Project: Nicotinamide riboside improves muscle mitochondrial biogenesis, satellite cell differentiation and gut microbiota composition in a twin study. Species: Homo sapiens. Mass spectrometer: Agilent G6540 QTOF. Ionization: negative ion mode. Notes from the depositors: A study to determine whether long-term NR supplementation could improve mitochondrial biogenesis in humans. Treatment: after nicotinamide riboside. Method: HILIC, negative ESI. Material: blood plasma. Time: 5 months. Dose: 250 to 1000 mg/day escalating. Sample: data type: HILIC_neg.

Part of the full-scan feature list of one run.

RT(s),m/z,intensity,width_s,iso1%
516,376.986,1.1e3,13,-
516,496.996,1.0e3,15,-
517,474.990,1.0e3,20,-
517,502.994,9.9e2,24,-
517,318.989,1.3e3,4,-
517,500.994,1.1e3,16,-
518,448.995,1.0e3,24,-
519,372.993,1.2e3,6,-
519,438.996,1.1e3,23,-
519,300.995,1.0e3,17,-
519,362.991,1.1e3,11,-
520,244.988,1.3e3,6,-
520,334.992,1.1e3,21,-
521,324.992,1.3e3,43,-
521,268.987,1.1e3,17,-
521,514.995,1.1e3,5,-
521,442.993,9.9e2,32,-
521,612.999,1.0e3,9,-
522,338.994,1.2e3,8,-
522,766.999,1.0e3,24,-
522,694.997,1.0e3,10,-
522,514.999,1.0e3,15,-
522,699.004,9.9e2,9,-
522,350.989,1.1e3,12,-
522,312.989,1.0e3,17,-
523,376.987,1.1e3,9,-
524,466.998,1.1e3,6,-
524,226.993,1.0e3,10,-
524,543.001,9.9e2,12,-
525,420.997,1.1e3,70,-
525,344.988,1.4e3,14,-
525,436.992,1.0e3,26,-
526,300.995,1.2e3,6,-
526,228.992,9.9e2,17,-
527,450.995,1.1e3,15,-
528,322.991,1.1e3,13,-
528,608.998,1.0e3,13,-
528,390.997,1.5e3,23,-
529,524.996,1.2e3,26,-
530,340.998,1.3e3,43,-
530,318.989,1.2e3,9,-
530,504.992,1.0e3,9,-
530,538.997,1.0e3,36,-
530,386.991,1.0e3,20,-
530,550.997,1.0e3,12,-
531,654.996,1.1e3,46,-
531,730.999,1.0e3,30,-
531,602.998,1.0e3,42,-
532,384.994,1.0e3,44,-
532,342.990,9.8e2,29,-
532,532.996,1.1e3,104,-
532,262.995,1.0e3,11,-
532,739.010,9.8e2,2,-
533,324.989,1.2e3,4,-
533,478.996,1.0e3,18,-
533,406.992,1.1e3,7,-
534,324.992,1.5e3,39,-
534,434.995,1.1e3,29,-
534,244.992,1.1e3,4,-
534,516.994,1.1e3,15,-
534,380.995,9.9e2,11,-
535,92.007,1.2e3,7,-
535,314.991,1.1e3,10,-
535,466.990,1.0e3,7,-
535,256.987,1.1e3,14,-
536,318.984,1.4e3,9,-
536,508.994,1.1e3,35,-
536,422.999,1.1e3,34,-
536,350.993,1.2e3,14,-
536,473.002,1.1e3,8,-
536,396.992,1.0e3,15,-
537,522.999,1.2e3,28,-
537,410.992,1.2e3,4,-
537,430.998,1.1e3,5,-
538,244.988,1.3e3,13,-
538,404.996,1.1e3,17,-
538,500.992,1.1e3,20,-
538,336.992,1.0e3,16,-
538,434.988,1.0e3,3,-
539,484.991,1.1e3,12,-
539,268.987,1.3e3,17,-
539,464.996,1.1e3,30,-
539,368.993,1.0e3,19,-
539,392.990,9.9e2,34,-
540,467.000,1.0e3,9,-
540,549.004,9.9e2,13,-
541,809.008,1.1e3,16,-
541,458.992,1.1e3,15,-
541,528.996,1.1e3,8,-
541,562.997,1.1e3,24,-
541,226.980,1.0e3,6,-
542,472.996,1.4e3,33,-
542,448.995,1.1e3,32,-
542,322.996,1.1e3,10,-
542,400.989,1.1e3,9,-
542,602.987,1.0e3,7,-
542,416.994,9.8e2,23,-
543,391.000,1.3e3,11,-
543,230.988,1.0e3,6,-
544,534.996,1.2e3,18,-
